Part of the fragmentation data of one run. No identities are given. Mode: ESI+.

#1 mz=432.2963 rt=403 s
strong (>30%): 414.304 415.257
medium (5-30%): 123.083 320.679 322.822 344.153 358.305 369.319 372.299 374.223 385.409 387.244 388.198 397.304

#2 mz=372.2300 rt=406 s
strong (>30%): 288.110 354.201 355.159
medium (5-30%): 289.115 327.155
weak (<5%): 255.170 256.144 270.213 309.233 312.227 314.193 326.213 330.249 337.299

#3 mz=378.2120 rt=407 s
strong (>30%): 102.095 292.146 360.210
medium (5-30%): 97.040 99.049 111.002 113.089 123.119 209.200 248.224 304.214 318.194 343.164 361.201

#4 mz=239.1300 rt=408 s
strong (>30%): 163.097 221.171
medium (5-30%): 123.047 124.101 138.107 139.110 166.191 167.117 181.120 182.203 193.168 203.157 220.150 222.181

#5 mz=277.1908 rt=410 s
strong (>30%): 205.007 221.119 259.113
medium (5-30%): 123.137 148.967 165.147 203.067 215.094 217.055 219.121 231.153 235.153 249.167 260.084

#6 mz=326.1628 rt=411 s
strong (>30%): 219.114 243.095 308.176 309.134
medium (5-30%): 182.146 183.152 224.162 243.914 252.194 280.221 281.180 291.300 294.211 298.190

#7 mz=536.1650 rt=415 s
strong (>30%): 149.045 281.051 299.061 415.036
medium (5-30%): 167.055 221.084 223.063 239.095 341.017 344.976 359.028
weak (<5%): 225.043 326.965 503.105

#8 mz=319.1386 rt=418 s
strong (>30%): 273.094 301.185
medium (5-30%): 149.051 163.145 191.084 245.128 259.135 261.164 263.242 275.215 277.151 283.189 300.159 302.181

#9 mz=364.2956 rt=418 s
strong (>30%): 346.248
medium (5-30%): 277.191
weak (<5%): 109.101 263.175 280.061 280.164 281.043 318.181 346.187

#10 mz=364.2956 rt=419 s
strong (>30%): 88.123 346.223
medium (5-30%): 277.140 319.264 347.178
weak (<5%): 125.159 248.175 263.198 266.222 280.252 301.227 304.246 307.142 329.259

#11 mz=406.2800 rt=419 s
strong (>30%): 304.165 322.175 378.333
medium (5-30%): 140.144 220.107 360.228 361.128 361.230 370.250 388.256
weak (<5%): 130.159 239.197 316.166 376.258

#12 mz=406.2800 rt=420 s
strong (>30%): 304.140 378.344 388.254
medium (5-30%): 292.269 305.240 306.269 346.214 360.269 361.259 370.246 371.273 389.195
weak (<5%): 316.142 322.224

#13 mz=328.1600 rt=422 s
strong (>30%): 245.092 283.239 293.239 310.209 311.155
medium (5-30%): 156.145 183.114 252.019 254.170 265.194 268.043 270.161 281.348 296.156

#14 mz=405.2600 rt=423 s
strong (>30%): 360.123 360.227
weak (<5%): 99.092 113.060 123.081 138.128 140.143 149.059 155.154 156.138 200.161 327.158 387.261 387.289

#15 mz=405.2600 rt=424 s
strong (>30%): 360.198 387.271
medium (5-30%): 327.212 345.154 347.247 388.249
weak (<5%): 261.010 304.118 332.360 346.309 361.257 369.273 370.245 377.263

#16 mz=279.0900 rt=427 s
strong (>30%): 279.093
weak (<5%): 149.060 261.148 261.184

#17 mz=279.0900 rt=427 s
strong (>30%): 204.974 261.134
medium (5-30%): 123.068 149.002 219.110 221.077 223.054 233.206 237.261 243.161 260.207
weak (<5%): 141.100 181.079 251.218

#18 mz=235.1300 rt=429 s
strong (>30%): 113.050 217.165
medium (5-30%): 135.084 175.120 189.144
weak (<5%): 161.120 177.148 178.221 179.146 191.177 193.190 199.254 207.141 218.171

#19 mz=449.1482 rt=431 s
strong (>30%): 393.097 432.288
medium (5-30%): 372.230 391.239 404.176 431.286
weak (<5%): 330.214 344.310 350.285 362.192 386.374 389.366 403.291 414.344

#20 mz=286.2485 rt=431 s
strong (>30%): 95.085 177.068 246.016 259.147 268.133 268.227 269.229
medium (5-30%): 98.931 121.023 124.998 145.056 163.076 164.080 251.163

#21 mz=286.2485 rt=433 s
strong (>30%): 268.153 269.198
medium (5-30%): 226.191 227.193 228.122 230.152 244.077 251.160 254.221
weak (<5%): 183.076 198.143 213.146 229.179 258.096

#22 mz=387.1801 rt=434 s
strong (>30%): 105.042 281.089
medium (5-30%): 119.001 127.001 144.967 233.045 263.058 265.069 369.237
weak (<5%): 97.013 109.011 136.990 203.060 245.055

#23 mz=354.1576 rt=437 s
strong (>30%): 103.053 175.097 336.246 337.244
medium (5-30%): 280.209 294.229 335.265
weak (<5%): 270.187 271.212 279.312 295.123 308.217 309.279 318.194

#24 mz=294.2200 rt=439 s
strong (>30%): 180.134 276.241
medium (5-30%): 164.159 182.226 197.057 206.180 220.249 222.241 234.243 235.155 237.257 258.284 266.217 277.245

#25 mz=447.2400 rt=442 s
strong (>30%): 388.176 402.257 429.337 430.224 431.065
medium (5-30%): 289.121 343.177 344.278 345.301 360.315 387.271 389.244 411.341 447.241

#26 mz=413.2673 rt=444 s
strong (>30%): 88.088 395.195 396.205
medium (5-30%): 209.192 227.172 228.167 255.091 269.274 281.223 297.085 326.061 353.278 355.308 368.235

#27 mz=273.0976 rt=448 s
strong (>30%): 231.145 245.228 255.194
medium (5-30%): 90.073 151.090 199.124 201.047 203.197 213.111 215.166 217.221 227.198 229.154 256.167

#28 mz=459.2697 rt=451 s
strong (>30%): 387.283 441.307 442.311
medium (5-30%): 140.146 309.314 329.234 346.431 357.298 360.326 385.316 399.250 401.334 424.390 427.315

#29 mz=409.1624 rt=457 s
strong (>30%): 308.218 309.221 390.253 391.281 392.341
medium (5-30%): 292.235 293.257 307.210 335.251 349.248 351.290 363.275 364.200 373.314

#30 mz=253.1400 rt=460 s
strong (>30%): 149.047 235.154
medium (5-30%): 123.006 138.101 164.049 167.115 180.115 181.145 195.110 196.159 211.081 217.172 219.122 236.163

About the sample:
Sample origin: Homo sapiens
Mass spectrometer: LTQ Orbitrap Velos
Material: primary human airway epithelial cells
Method: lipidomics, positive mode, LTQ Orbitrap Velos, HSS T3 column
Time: 0 h
Extract: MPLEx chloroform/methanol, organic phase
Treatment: icMERS-CoV infection
Project: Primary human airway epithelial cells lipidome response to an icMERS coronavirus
